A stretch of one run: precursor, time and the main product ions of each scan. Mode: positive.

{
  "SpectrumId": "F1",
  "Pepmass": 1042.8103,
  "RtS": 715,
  "ms2": [[158.9636, 286], [226.9524, 545], [362.9307, 324], [363.9389, 302], [430.9227, 999], [449.2915, 292], [496.9544, 448], [498.9136, 319], [566.8926, 751], [570.0557, 346], [634.8756, 470], [702.8713, 945], [703.8835, 443], [737.5405, 297], [766.5687, 292], [840.6582, 270], [870.2678, 281], [908.5116, 297]]
}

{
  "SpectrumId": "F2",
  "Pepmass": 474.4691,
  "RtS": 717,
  "ms2": [[135.0045, 601], [136.0081, 223], [158.9664, 329], [162.0092, 215], [184.9863, 207], [200.9555, 999], [201.9540, 175], [203.0018, 191], [204.0608, 187], [270.1208, 223], [283.1451, 207], [289.1441, 227], [289.1813, 199], [307.1138, 219], [385.1903, 235], [436.1599, 203], [472.3443, 203], [472.3727, 305]]
}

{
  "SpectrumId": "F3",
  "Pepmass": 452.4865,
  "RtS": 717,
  "ms2": [[158.9636, 95], [200.2040, 48], [202.0332, 53], [221.2529, 62], [221.9194, 46], [226.9566, 107], [242.2462, 35], [242.2896, 56], [273.3391, 54], [284.3028, 77], [293.1409, 53], [301.1305, 69], [382.2937, 44], [387.1458, 67], [413.2764, 37], [424.4563, 52], [450.2918, 36], [452.4896, 999]]
}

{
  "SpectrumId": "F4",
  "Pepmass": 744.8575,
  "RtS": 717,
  "ms2": [[137.0942, 284], [200.9549, 558], [201.9625, 294], [226.9539, 999], [244.0523, 279], [265.9699, 857], [270.9800, 825], [336.9296, 799], [362.9374, 273], [388.2548, 279], [404.9218, 825], [436.1765, 379], [472.9026, 515], [574.8554, 321], [603.5091, 315], [673.4631, 352], [675.5565, 289], [685.4515, 489]]
}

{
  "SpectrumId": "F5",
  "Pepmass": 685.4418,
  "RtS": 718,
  "ms2": [[135.0050, 119], [150.1326, 160], [158.9662, 132], [160.9596, 121], [201.0359, 121], [203.1181, 171], [263.1309, 130], [298.9243, 119], [336.9263, 136], [381.2943, 123], [395.2267, 132], [413.1943, 149], [538.2808, 123], [615.4985, 191], [683.2858, 121], [683.4398, 167], [683.6055, 123], [685.4431, 999]]
}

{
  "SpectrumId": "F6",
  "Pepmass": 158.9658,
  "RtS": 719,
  "ms2": [[105.0611, 272], [106.0671, 353], [119.0622, 380], [144.0784, 238], [145.0787, 999], [145.0937, 435], [146.0844, 679]]
}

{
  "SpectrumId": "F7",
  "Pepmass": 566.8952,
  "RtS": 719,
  "ms2": [[109.1036, 33], [123.0782, 41], [136.0104, 37], [158.9661, 408], [160.9824, 33], [177.1007, 40], [226.9543, 999], [227.9571, 65], [228.9533, 36], [230.9239, 38], [252.2818, 38], [254.2836, 38], [264.2741, 151], [299.1239, 40], [337.1748, 36], [362.9321, 55], [366.0720, 36], [525.7858, 35]]
}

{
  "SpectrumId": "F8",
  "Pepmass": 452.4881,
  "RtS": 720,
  "ms2": [[196.1030, 84], [200.2007, 130], [200.9540, 106], [203.9159, 106], [228.2299, 110], [236.0571, 98], [243.9559, 126], [250.9906, 126], [256.2613, 120], [268.2889, 77], [301.1599, 86], [316.1992, 77], [353.1802, 84], [377.2596, 77], [385.1825, 92], [413.2708, 139], [450.3003, 69], [452.4846, 999]]
}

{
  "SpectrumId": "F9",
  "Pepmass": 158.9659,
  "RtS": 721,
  "ms2": [[131.0592, 661], [145.0787, 400], [146.0856, 999], [146.7374, 138]]
}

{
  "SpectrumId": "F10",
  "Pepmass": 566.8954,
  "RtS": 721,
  "ms2": [[158.9653, 339], [226.9536, 999], [226.9911, 34], [227.9598, 56], [228.9619, 37], [252.2881, 37], [254.2888, 51], [264.2701, 215], [265.2787, 65], [267.2891, 41], [282.2821, 73], [283.3025, 42], [284.3026, 39], [285.3159, 38], [356.8776, 43], [362.9316, 49], [437.1871, 35], [565.3854, 33]]
}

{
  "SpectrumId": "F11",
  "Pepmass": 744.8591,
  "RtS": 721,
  "ms2": [[158.9651, 234], [184.0770, 467], [200.9560, 286], [226.9560, 790], [265.9679, 197], [266.9694, 206], [270.9784, 762], [271.9786, 163], [304.9796, 178], [336.9341, 999], [362.9283, 277], [379.9160, 169], [401.9382, 191], [404.9211, 360], [430.9251, 184], [442.9066, 212], [563.4653, 178], [667.2335, 175]]
}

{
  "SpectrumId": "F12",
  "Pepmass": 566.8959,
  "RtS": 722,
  "ms2": [[90.9781, 29], [147.0027, 29], [158.9656, 420], [159.9663, 27], [226.9539, 999], [227.9548, 28], [230.0561, 30], [230.9299, 28], [251.0158, 28], [252.2709, 43], [264.2727, 165], [265.2796, 35], [267.2696, 27], [282.2831, 50], [283.2924, 47], [294.9393, 44], [311.3168, 29], [319.1504, 31]]
}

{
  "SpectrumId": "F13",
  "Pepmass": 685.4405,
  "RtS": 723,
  "ms2": [[144.0163, 251], [158.9736, 228], [226.9541, 790], [235.1407, 279], [265.1006, 228], [271.9884, 260], [294.9462, 223], [306.1833, 242], [353.1104, 256], [362.9203, 223], [461.9076, 237], [475.3056, 242], [537.9115, 232], [556.7958, 232], [571.4059, 237], [620.5290, 265], [638.7911, 228], [685.4427, 999]]
}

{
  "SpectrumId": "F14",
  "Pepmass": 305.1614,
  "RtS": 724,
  "ms2": [[91.0560, 470], [97.0658, 320], [212.2436, 283], [213.2451, 403], [280.0725, 336], [291.1136, 320], [305.1647, 999]]
}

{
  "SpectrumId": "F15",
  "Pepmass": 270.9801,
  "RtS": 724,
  "ms2": [[135.0044, 999], [154.1602, 373], [201.0189, 225], [215.0975, 457], [223.8491, 338], [246.8898, 295]]
}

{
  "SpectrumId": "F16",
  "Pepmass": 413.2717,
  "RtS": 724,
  "ms2": [[116.0542, 515], [132.9823, 421], [140.9589, 515], [150.1285, 999], [162.9490, 531], [172.0051, 421], [179.1885, 476], [192.0689, 101], [229.0406, 375], [237.0458, 367], [243.8409, 47], [301.2514, 328], [310.0925, 414], [346.2430, 336], [351.2156, 234], [372.2435, 562], [411.3887, 273]]
}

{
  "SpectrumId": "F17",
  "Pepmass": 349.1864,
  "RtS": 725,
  "ms2": [[114.0902, 274], [144.9876, 177], [145.9549, 137], [166.0234, 221], [193.0853, 305], [219.1030, 164], [256.2581, 172], [318.2125, 93], [336.1596, 150], [344.7707, 44], [349.1876, 999]]
}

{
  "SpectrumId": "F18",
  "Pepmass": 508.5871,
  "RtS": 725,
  "ms2": [[107.9632, 71], [129.9849, 84], [139.9636, 71], [162.9386, 81], [235.0644, 71], [240.9223, 79], [242.9467, 101], [270.9653, 97], [284.2949, 77], [298.9177, 77], [349.1785, 82], [371.1592, 99], [376.0623, 84], [394.2382, 74], [441.2955, 124], [505.5583, 91], [506.5656, 84], [508.5815, 999]]
}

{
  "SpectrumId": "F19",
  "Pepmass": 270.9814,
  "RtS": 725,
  "ms2": [[132.9846, 495], [135.0040, 999], [223.8566, 478], [226.2271, 339]]
}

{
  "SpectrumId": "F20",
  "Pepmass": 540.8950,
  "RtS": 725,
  "ms2": [[132.9888, 141], [133.9964, 122], [134.0194, 130], [135.0052, 244], [200.9540, 999], [201.0020, 166], [203.0699, 198], [221.9728, 160], [226.9486, 274], [265.9626, 149], [283.3217, 119], [286.3154, 152], [306.9604, 149], [323.2093, 122], [369.1895, 125], [385.3271, 144], [455.3271, 136], [537.5284, 155]]
}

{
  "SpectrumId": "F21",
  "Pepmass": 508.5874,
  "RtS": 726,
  "ms2": [[90.9762, 43], [129.0009, 60], [129.9873, 44], [135.0027, 83], [167.0147, 66], [200.9512, 46], [209.0893, 64], [226.9563, 60], [237.0151, 38], [244.9485, 45], [256.3091, 50], [270.9817, 44], [358.1570, 38], [376.1047, 43], [385.2568, 45], [399.1653, 43], [506.5701, 45], [508.5863, 999]]
}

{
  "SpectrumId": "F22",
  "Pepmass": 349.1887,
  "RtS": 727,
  "ms2": [[116.0521, 229], [122.0998, 291], [125.0177, 286], [226.0446, 250], [243.7943, 31], [334.1558, 146], [349.1860, 999]]
}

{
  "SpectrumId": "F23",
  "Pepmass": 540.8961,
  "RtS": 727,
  "ms2": [[129.9881, 189], [132.9856, 142], [135.0045, 369], [135.0582, 138], [136.0081, 152], [158.9610, 119], [200.9547, 999], [226.9556, 243], [231.0993, 119], [242.9560, 138], [265.9623, 121], [267.9630, 119], [270.9781, 114], [310.9412, 138], [389.1062, 138], [499.3353, 145], [538.6003, 238], [539.2878, 135]]
}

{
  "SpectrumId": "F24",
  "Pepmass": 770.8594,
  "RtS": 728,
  "ms2": [[135.0004, 40], [158.9653, 106], [164.0117, 43], [184.0773, 54], [200.9518, 40], [218.1290, 46], [226.9545, 999], [265.9665, 56], [294.9448, 153], [362.9331, 355], [394.9182, 43], [413.2749, 50], [420.8722, 40], [430.9168, 308], [431.9249, 86], [498.9039, 80], [521.3005, 40], [537.1501, 47]]
}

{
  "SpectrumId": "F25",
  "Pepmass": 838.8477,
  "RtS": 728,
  "ms2": [[135.0050, 125], [135.0536, 80], [158.9637, 217], [226.9551, 721], [270.9793, 83], [294.9441, 184], [311.1342, 83], [321.0482, 88], [362.9313, 823], [363.9229, 88], [430.9174, 999], [431.9207, 109], [432.9156, 85], [498.9072, 380], [499.9193, 95], [566.8918, 236], [753.6090, 83], [836.6411, 107]]
}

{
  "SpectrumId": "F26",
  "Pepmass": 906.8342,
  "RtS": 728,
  "ms2": [[226.9539, 999], [241.0458, 158], [294.9393, 336], [362.9304, 600], [430.9149, 977], [431.9237, 156], [432.9217, 135], [498.9066, 427], [499.9105, 153], [515.8168, 173], [517.8936, 151], [563.2764, 146], [566.8943, 294], [619.9045, 161], [634.8882, 223], [635.9474, 163], [655.8342, 138], [702.8741, 203]]
}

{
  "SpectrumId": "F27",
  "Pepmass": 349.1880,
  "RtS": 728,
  "ms2": [[123.9651, 72], [124.9999, 190], [133.0604, 268], [208.2010, 185], [218.0467, 288], [290.1738, 196], [347.2288, 263], [347.2585, 196], [349.1902, 999]]
}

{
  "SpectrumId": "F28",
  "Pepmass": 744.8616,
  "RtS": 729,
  "ms2": [[129.9883, 268], [158.9762, 256], [184.0746, 505], [226.9568, 999], [265.9631, 260], [270.9831, 479], [294.9462, 222], [336.9270, 324], [338.9715, 283], [362.9257, 350], [401.9452, 230], [404.9223, 599], [424.8746, 234], [472.9072, 942], [474.9472, 343], [540.8835, 347], [605.8986, 268], [726.5237, 222]]
}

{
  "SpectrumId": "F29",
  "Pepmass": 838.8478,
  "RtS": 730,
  "ms2": [[150.1246, 112], [200.9682, 85], [226.9536, 851], [227.9555, 155], [228.9563, 87], [294.9423, 178], [295.9451, 95], [362.9308, 868], [364.9420, 103], [430.9180, 999], [431.9239, 151], [498.9065, 358], [500.9211, 177], [566.9100, 118], [567.8831, 159], [704.7812, 101], [726.8027, 90], [770.8671, 101]]
}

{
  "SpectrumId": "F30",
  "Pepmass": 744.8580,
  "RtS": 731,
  "ms2": [[137.0126, 183], [158.9640, 299], [216.9197, 186], [226.9524, 604], [265.9652, 196], [336.9313, 491], [362.9322, 366], [388.2587, 308], [420.2640, 173], [472.9050, 999], [474.9369, 392], [540.8998, 302], [541.9130, 177], [608.8838, 180], [659.2994, 170], [666.8583, 173], [675.5939, 190], [675.6392, 209]]
}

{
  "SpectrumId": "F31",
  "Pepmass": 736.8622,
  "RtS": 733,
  "ms2": [[158.9648, 451], [216.9314, 289], [226.1074, 269], [226.9541, 695], [227.9606, 289], [294.9458, 502], [362.9315, 274], [394.8855, 360], [430.9129, 999], [430.9883, 269], [468.8713, 264], [516.9338, 269], [573.2676, 325], [666.5817, 375], [667.5416, 563], [668.5403, 502], [702.8773, 264], [734.5870, 279]]
}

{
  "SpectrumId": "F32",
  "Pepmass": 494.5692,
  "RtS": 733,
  "ms2": [[123.0428, 125], [144.9301, 128], [158.9659, 280], [162.9453, 119], [209.0807, 134], [213.1899, 125], [226.9488, 157], [254.2858, 125], [255.2937, 151], [270.3073, 146], [282.3085, 134], [291.9802, 184], [357.1596, 125], [425.2603, 172], [427.2079, 157], [458.8630, 105], [492.2936, 175], [494.5703, 999]]
}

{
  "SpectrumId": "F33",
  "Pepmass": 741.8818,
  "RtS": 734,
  "ms2": [[135.0023, 188], [158.9661, 818], [184.0726, 407], [200.9543, 349], [226.9491, 530], [242.9281, 230], [250.9591, 200], [265.9626, 369], [266.9704, 230], [270.9805, 207], [336.9286, 999], [362.9291, 217], [380.8748, 191], [404.9189, 427], [423.8866, 197], [470.9247, 188], [472.9088, 197], [701.5041, 217]]
}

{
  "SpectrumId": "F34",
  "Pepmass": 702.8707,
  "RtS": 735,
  "ms2": [[158.9663, 242], [184.0759, 39], [200.9597, 37], [226.8052, 38], [226.9541, 999], [226.9911, 54], [227.9576, 59], [294.9422, 114], [327.0345, 39], [329.2481, 41], [337.2698, 39], [339.2986, 47], [362.9327, 272], [363.9393, 40], [420.9044, 40], [430.9213, 129], [557.8906, 42], [568.7783, 50]]
}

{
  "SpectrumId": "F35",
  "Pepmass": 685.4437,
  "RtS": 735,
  "ms2": [[123.0406, 198], [129.9883, 231], [135.0143, 213], [150.1295, 195], [193.0825, 202], [200.9597, 173], [226.9552, 999], [243.9466, 195], [295.0522, 195], [355.0640, 213], [402.9356, 187], [415.9302, 180], [466.8516, 198], [529.4246, 198], [540.8789, 198], [664.8042, 213], [682.6669, 184], [685.4443, 782]]
}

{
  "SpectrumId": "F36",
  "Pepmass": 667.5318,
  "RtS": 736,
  "ms2": [[158.9656, 80], [200.9566, 74], [226.9545, 436], [228.9623, 77], [251.0158, 96], [282.9408, 83], [283.2663, 122], [311.2987, 80], [326.8978, 76], [327.2289, 125], [336.9300, 99], [384.3862, 77], [397.2392, 77], [603.5091, 76], [604.3748, 101], [621.1141, 76], [665.8976, 77], [667.5342, 999]]
}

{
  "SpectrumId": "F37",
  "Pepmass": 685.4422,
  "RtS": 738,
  "ms2": [[150.1295, 150], [158.9670, 291], [226.9518, 434], [259.9189, 157], [265.9661, 192], [325.2770, 175], [328.9268, 161], [362.9373, 168], [366.8987, 164], [366.9369, 185], [389.3025, 185], [430.9098, 161], [483.4101, 164], [502.8860, 154], [568.9159, 185], [591.8614, 157], [681.8351, 185], [685.4445, 999]]
}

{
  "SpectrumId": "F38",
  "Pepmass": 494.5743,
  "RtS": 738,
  "ms2": [[158.9742, 247], [165.0862, 144], [203.1039, 153], [216.9255, 137], [217.0780, 165], [218.9282, 175], [226.9521, 306], [253.1107, 137], [351.8985, 165], [357.1483, 184], [360.9911, 134], [362.8766, 184], [382.3126, 156], [383.3100, 131], [386.1714, 206], [455.2804, 165], [462.8619, 153], [494.5708, 999]]
}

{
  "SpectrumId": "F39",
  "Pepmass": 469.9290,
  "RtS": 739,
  "ms2": [[129.9890, 999], [151.1285, 290], [158.9662, 467], [179.0766, 483], [182.0933, 483], [197.9756, 806], [200.9541, 620], [215.2201, 282], [221.9698, 362], [251.0915, 435], [267.1330, 387], [302.0257, 338], [312.2586, 282], [331.8895, 435], [348.9108, 282], [385.1708, 395], [401.1439, 370], [467.5536, 322]]
}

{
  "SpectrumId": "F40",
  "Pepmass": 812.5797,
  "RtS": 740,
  "ms2": [[150.1299, 999], [158.9611, 131], [184.0766, 159], [185.0757, 159], [200.9568, 183], [226.9532, 249], [265.9645, 383], [270.9804, 165], [294.9402, 136], [336.9358, 170], [401.9471, 154], [404.9145, 240], [472.9114, 217], [608.8843, 100], [722.9181, 102], [751.5276, 145], [752.5385, 168], [810.6101, 263]]
}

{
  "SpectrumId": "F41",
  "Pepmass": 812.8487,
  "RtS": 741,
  "ms2": [[150.1293, 999], [158.9648, 123], [184.0753, 99], [226.9522, 167], [265.9623, 106], [268.9380, 94], [362.9283, 243], [364.9648, 87], [401.9424, 123], [404.9209, 92], [406.9521, 84], [430.9240, 167], [472.9048, 177], [474.9415, 132], [537.9130, 152], [540.8973, 190], [542.0089, 86], [608.8789, 132]]
}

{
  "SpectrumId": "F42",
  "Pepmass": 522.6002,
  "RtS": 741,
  "ms2": [[150.1270, 115], [200.9548, 107], [226.9583, 222], [252.9714, 115], [282.3319, 127], [298.3594, 138], [299.1618, 105], [305.2056, 133], [338.9459, 107], [385.1839, 138], [387.2241, 115], [398.9864, 127], [496.3513, 110], [518.9539, 99], [520.2786, 117], [520.5834, 237], [520.6289, 110], [522.6026, 999]]
}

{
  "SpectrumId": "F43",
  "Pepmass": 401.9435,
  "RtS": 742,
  "ms2": [[128.0555, 640], [129.9876, 401], [150.1270, 444], [158.9787, 606], [200.9682, 350], [207.1313, 461], [226.9581, 60], [265.9568, 248], [283.2694, 999], [287.1408, 341], [289.1171, 495], [319.9189, 359], [333.2106, 307], [335.1424, 341], [362.9032, 410], [372.1974, 230], [399.2849, 401], [399.8654, 256]]
}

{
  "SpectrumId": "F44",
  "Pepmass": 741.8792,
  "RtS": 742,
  "ms2": [[129.9881, 317], [135.0004, 291], [184.0715, 460], [200.9535, 714], [226.9527, 486], [227.7744, 291], [265.9672, 999], [294.9403, 497], [298.9209, 349], [336.9318, 909], [353.2849, 365], [362.9231, 645], [378.9352, 365], [381.2980, 301], [401.9363, 507], [404.9169, 571], [469.9330, 386], [537.5146, 338]]
}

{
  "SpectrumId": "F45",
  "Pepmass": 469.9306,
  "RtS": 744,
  "ms2": [[90.9762, 347], [129.9901, 999], [132.9778, 347], [158.9604, 326], [172.1187, 320], [179.9966, 299], [197.9814, 278], [200.9525, 914], [226.9551, 278], [242.9436, 240], [276.9373, 262], [288.8971, 272], [312.8990, 278], [329.1759, 240], [335.1861, 283], [361.1386, 289], [386.3865, 230], [398.8791, 278]]
}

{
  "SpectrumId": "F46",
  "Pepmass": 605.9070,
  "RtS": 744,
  "ms2": [[132.9869, 110], [137.0965, 105], [158.9607, 149], [197.9768, 93], [199.0374, 100], [200.9539, 999], [226.9550, 468], [247.1087, 102], [265.9654, 161], [266.9704, 153], [268.9445, 120], [282.3199, 322], [298.9209, 109], [336.9320, 178], [450.5073, 93], [520.5885, 117], [573.0056, 100], [585.7284, 107]]
}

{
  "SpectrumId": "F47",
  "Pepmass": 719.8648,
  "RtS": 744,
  "ms2": [[135.0166, 207], [145.9622, 203], [174.9435, 183], [200.9563, 186], [226.9552, 999], [227.9588, 200], [229.1942, 196], [242.9287, 264], [294.9438, 308], [309.9936, 244], [310.9280, 203], [311.9246, 315], [337.1273, 210], [359.2705, 237], [362.9282, 220], [364.2010, 210], [570.8733, 190], [697.5405, 186]]
}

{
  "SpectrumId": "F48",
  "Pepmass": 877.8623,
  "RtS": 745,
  "ms2": [[150.1319, 220], [158.9672, 636], [173.0167, 245], [200.9512, 471], [217.1103, 265], [226.9539, 999], [255.1634, 213], [265.9619, 248], [282.9576, 241], [336.9367, 269], [404.9288, 496], [469.9334, 227], [472.9088, 779], [537.9161, 276], [540.8983, 311], [610.9487, 227], [715.9094, 210], [810.5911, 220]]
}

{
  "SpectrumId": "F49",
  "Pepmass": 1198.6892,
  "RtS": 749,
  "ms2": [[226.9522, 559], [430.9015, 242], [562.9033, 344], [587.8544, 242], [780.5783, 258], [810.6260, 247], [818.4301, 242], [994.7216, 999], [994.9225, 263], [995.7374, 612], [996.7340, 306], [999.0762, 247], [1016.7180, 252], [1063.7148, 354], [1108.6973, 344], [1132.1389, 252], [1135.7847, 242], [1196.9847, 258]]
}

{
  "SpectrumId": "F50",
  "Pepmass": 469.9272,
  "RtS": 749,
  "ms2": [[129.9884, 982], [135.0998, 406], [158.9655, 322], [179.0660, 584], [197.9756, 610], [200.9543, 999], [226.9578, 491], [266.9964, 339], [268.0282, 339], [268.2955, 567], [297.0692, 390], [312.1531, 398], [330.8932, 152], [335.1388, 542], [340.1854, 186], [413.2760, 271], [426.3445, 390], [468.2467, 372]]
}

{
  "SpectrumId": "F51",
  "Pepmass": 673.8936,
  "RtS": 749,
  "ms2": [[136.1126, 255], [154.0540, 318], [164.1466, 291], [165.1425, 246], [200.9538, 972], [226.9559, 350], [235.1315, 269], [265.9652, 999], [333.0508, 278], [334.1667, 322], [336.9323, 582], [403.2992, 264], [430.9098, 287], [603.5140, 282], [607.7947, 260], [670.6190, 497], [670.6771, 255], [671.6179, 623]]
}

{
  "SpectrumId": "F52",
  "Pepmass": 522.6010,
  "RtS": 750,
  "ms2": [[181.9483, 145], [183.0668, 89], [193.0770, 86], [226.9521, 254], [239.1309, 178], [254.2767, 107], [264.2718, 99], [265.2692, 89], [282.3252, 104], [286.3118, 112], [311.3520, 135], [323.8715, 122], [336.9410, 168], [388.8982, 102], [394.4398, 112], [520.5283, 97], [520.5901, 369], [522.6034, 999]]
}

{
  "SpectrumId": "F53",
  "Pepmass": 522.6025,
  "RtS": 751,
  "ms2": [[129.9906, 117], [151.1334, 144], [174.9382, 136], [181.0421, 109], [231.9321, 146], [235.1315, 119], [237.1071, 109], [250.9686, 136], [256.2932, 114], [270.3069, 119], [282.3119, 131], [385.1766, 124], [436.5008, 112], [502.5156, 112], [517.5359, 112], [520.2831, 131], [520.5959, 250], [522.6041, 999]]
}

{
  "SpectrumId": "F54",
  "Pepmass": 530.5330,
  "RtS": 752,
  "ms2": [[150.1246, 525], [158.9675, 535], [182.9376, 242], [197.9775, 343], [200.9572, 605], [219.0677, 494], [226.9579, 919], [227.9606, 343], [230.9300, 424], [249.1433, 605], [259.0694, 565], [277.1758, 555], [294.1504, 555], [341.1882, 182], [362.9335, 454], [460.2367, 656], [482.3343, 333], [530.5344, 999]]
}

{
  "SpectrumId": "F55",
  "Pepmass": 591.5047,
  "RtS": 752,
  "ms2": [[158.9636, 210], [249.1118, 250], [266.0801, 250], [271.1161, 234], [277.1427, 286], [296.0136, 226], [298.9243, 250], [316.9535, 226], [361.0743, 205], [434.8766, 197], [437.2329, 238], [525.2931, 222], [535.8687, 250], [549.3401, 262], [588.5659, 210], [589.4311, 274], [589.5493, 222], [591.5019, 999]]
}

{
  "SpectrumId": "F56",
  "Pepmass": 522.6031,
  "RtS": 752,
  "ms2": [[135.0027, 174], [147.0993, 174], [158.9636, 315], [158.9937, 188], [165.0913, 184], [172.1173, 215], [176.0693, 188], [181.0903, 181], [200.9512, 181], [221.1522, 161], [226.9581, 178], [251.1231, 151], [385.1655, 198], [386.1714, 161], [387.1654, 154], [481.8405, 184], [520.5877, 426], [522.6057, 999]]
}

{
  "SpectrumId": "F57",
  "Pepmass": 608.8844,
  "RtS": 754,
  "ms2": [[151.1309, 143], [200.9545, 933], [201.9568, 175], [226.9525, 412], [265.9668, 166], [270.9840, 859], [285.1075, 189], [289.1509, 149], [336.9313, 999], [337.0287, 149], [340.9787, 140], [366.9140, 149], [378.2227, 140], [379.9199, 200], [401.9437, 206], [404.9218, 341], [474.9456, 209], [606.3954, 177]]
}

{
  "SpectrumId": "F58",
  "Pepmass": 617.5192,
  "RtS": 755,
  "ms2": [[104.1106, 153], [108.0832, 174], [150.1334, 205], [159.9689, 185], [200.9541, 188], [226.9535, 634], [257.9303, 164], [267.1200, 167], [277.1626, 164], [277.9384, 188], [371.1730, 153], [381.3021, 181], [384.1755, 157], [401.9415, 160], [420.9048, 153], [513.4647, 146], [555.3645, 153], [617.5212, 999]]
}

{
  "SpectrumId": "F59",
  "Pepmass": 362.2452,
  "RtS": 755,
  "ms2": [[90.9782, 240], [158.9665, 804], [158.9912, 168], [160.9672, 198], [161.0960, 112], [164.1160, 86], [179.1059, 176], [226.0446, 254], [226.9547, 819], [240.0612, 168], [262.1311, 131], [268.2955, 127], [303.1542, 116], [305.1674, 210], [319.1575, 146], [362.2474, 999]]
}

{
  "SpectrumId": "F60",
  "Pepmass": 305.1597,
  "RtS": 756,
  "ms2": [[91.0538, 495], [134.0955, 513], [171.9686, 417], [182.9349, 217], [187.1282, 452], [210.1324, 426], [212.2387, 981], [249.0961, 460], [290.1738, 122], [305.1576, 999]]
}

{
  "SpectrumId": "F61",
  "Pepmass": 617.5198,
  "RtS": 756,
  "ms2": [[129.9896, 307], [135.0004, 223], [150.1262, 301], [158.9677, 277], [200.9512, 505], [220.0969, 247], [226.9546, 403], [243.9964, 241], [265.9774, 337], [275.9049, 247], [294.9344, 235], [329.2481, 343], [336.9373, 373], [344.1391, 289], [404.9235, 259], [440.1508, 229], [614.3772, 343], [617.5144, 999]]
}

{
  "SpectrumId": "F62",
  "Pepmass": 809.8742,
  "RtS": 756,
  "ms2": [[106.9524, 212], [134.1024, 239], [135.1021, 231], [147.1210, 246], [150.1288, 984], [158.9636, 280], [184.0780, 231], [200.9597, 418], [226.9538, 391], [265.9670, 999], [401.9400, 652], [404.9199, 377], [405.9133, 224], [406.9404, 209], [430.9175, 347], [469.9429, 231], [470.9594, 224], [787.8513, 209]]
}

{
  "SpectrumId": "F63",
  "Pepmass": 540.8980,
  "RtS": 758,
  "ms2": [[135.0077, 236], [158.9679, 323], [199.9904, 233], [200.9530, 999], [200.9823, 193], [226.9526, 381], [230.9360, 178], [231.0600, 261], [237.1561, 247], [267.1297, 189], [271.9917, 167], [282.3214, 236], [331.8895, 174], [340.0423, 203], [343.1357, 189], [405.0917, 174], [472.3814, 203], [538.5977, 381]]
}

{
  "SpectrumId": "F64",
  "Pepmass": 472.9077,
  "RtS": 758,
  "ms2": [[129.9906, 249], [135.0037, 999], [158.9672, 436], [172.1121, 202], [197.9691, 127], [200.9562, 577], [226.9491, 183], [230.9209, 164], [240.9254, 211], [266.9639, 263], [270.9818, 206], [406.2301, 131], [425.3343, 56], [445.1418, 47], [471.3337, 460], [471.3741, 183]]
}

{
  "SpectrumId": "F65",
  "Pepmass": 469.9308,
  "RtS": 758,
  "ms2": [[129.9878, 944], [130.9932, 310], [158.9654, 393], [189.1400, 413], [198.9532, 303], [200.9513, 999], [227.0361, 469], [261.1300, 413], [264.9678, 400], [265.9665, 131], [266.9834, 220], [287.1206, 131], [401.2236, 310], [404.3311, 296], [423.3541, 241], [467.2998, 227], [467.5149, 276]]
}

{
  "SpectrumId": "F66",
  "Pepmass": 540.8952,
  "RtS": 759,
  "ms2": [[132.9846, 220], [135.0041, 490], [158.9647, 417], [174.0312, 136], [197.9831, 136], [199.0009, 167], [200.9559, 999], [202.9990, 150], [221.1138, 145], [221.9580, 156], [226.9549, 312], [265.9613, 159], [298.9243, 142], [305.2995, 139], [309.9909, 145], [538.3409, 131], [538.6024, 200], [539.2833, 128]]
}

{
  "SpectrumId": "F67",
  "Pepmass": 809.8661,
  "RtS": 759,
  "ms2": [[145.9670, 164], [150.1299, 999], [158.9673, 142], [184.0781, 164], [200.9541, 235], [226.9530, 402], [242.9250, 164], [265.9641, 200], [333.9485, 142], [336.9327, 326], [362.9342, 240], [380.2187, 149], [404.9508, 131], [464.2031, 139], [472.9085, 215], [540.8975, 197], [559.9185, 152], [652.3325, 131]]
}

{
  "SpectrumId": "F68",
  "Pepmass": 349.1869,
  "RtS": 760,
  "ms2": [[122.0954, 341], [145.9622, 305], [233.1248, 281], [237.1132, 245], [257.0425, 275], [289.1509, 371], [349.1866, 999]]
}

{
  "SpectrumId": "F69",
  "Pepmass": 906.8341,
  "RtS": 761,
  "ms2": [[107.9632, 89], [147.0558, 87], [216.9241, 91], [226.9544, 601], [227.9596, 99], [294.9416, 111], [362.9324, 379], [430.9177, 999], [431.9350, 99], [437.2038, 106], [447.3405, 105], [498.9058, 356], [499.9073, 89], [566.8945, 194], [634.8859, 103], [703.8464, 103], [771.5359, 86], [904.6108, 91]]
}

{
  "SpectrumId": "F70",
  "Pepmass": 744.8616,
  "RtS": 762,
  "ms2": [[184.0736, 687], [226.9521, 580], [242.9281, 368], [270.9838, 556], [336.9362, 549], [362.9320, 949], [404.9201, 830], [406.9484, 699], [431.9142, 337], [469.9256, 999], [472.9120, 912], [474.9239, 431], [487.4353, 418], [537.9278, 400], [540.8947, 481], [542.9353, 556], [676.8865, 356], [742.5626, 356]]
}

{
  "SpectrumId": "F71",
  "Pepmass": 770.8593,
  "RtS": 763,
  "ms2": [[146.9810, 96], [158.9692, 264], [164.0106, 73], [170.1958, 70], [177.1695, 72], [184.0699, 104], [190.9755, 70], [226.9544, 999], [227.9571, 98], [263.1180, 76], [294.9423, 170], [295.9383, 57], [362.9293, 710], [363.9382, 102], [414.2840, 59], [430.9193, 372], [431.9391, 59], [498.9114, 71]]
}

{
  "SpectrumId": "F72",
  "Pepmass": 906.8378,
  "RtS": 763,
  "ms2": [[136.1172, 137], [158.9648, 142], [226.9521, 962], [294.9407, 238], [325.0309, 133], [362.9298, 731], [407.0327, 133], [430.9171, 999], [431.9184, 217], [498.9074, 587], [500.9331, 163], [566.8932, 538], [587.8496, 135], [613.8445, 168], [634.8773, 149], [674.3001, 154], [716.3408, 130], [840.8545, 137]]
}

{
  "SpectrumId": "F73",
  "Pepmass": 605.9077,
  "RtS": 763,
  "ms2": [[129.9894, 303], [151.1358, 149], [158.9639, 244], [174.9356, 125], [198.9672, 133], [199.0880, 178], [200.9528, 999], [203.0387, 147], [226.9523, 419], [243.9402, 130], [265.9654, 275], [268.9504, 128], [269.9606, 140], [282.3187, 727], [398.8711, 135], [441.1911, 156], [478.8048, 142], [603.5615, 208]]
}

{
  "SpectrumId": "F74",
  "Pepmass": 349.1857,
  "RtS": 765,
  "ms2": [[129.9883, 112], [289.1814, 147], [309.2065, 129], [347.1991, 100], [349.1815, 999]]
}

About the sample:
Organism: Homo sapiens
Instrument: maXis
Study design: Longitudinal sputum samples from cystic fibrosis patients were profiled by untargeted LC-MS/MS to see how the sputum metabolome changes through pulmonary exacerbation, treatment and stable periods. The design also examines patient-to-patient variation, including one patient followed over several exacerbations.
Preparation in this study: Sputum extracted sequentially with ethyl acetate then methanol, dried and redissolved in methanol. Bruker maXis qTOF, water/acetonitrile gradient with 0.1% formic acid, 840 s run, positive ion data-dependent MS/MS.
Clinical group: cystic fibrosis
Method: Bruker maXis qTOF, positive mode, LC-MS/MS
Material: sputum
Extract: ethyl acetate then methanol
Title: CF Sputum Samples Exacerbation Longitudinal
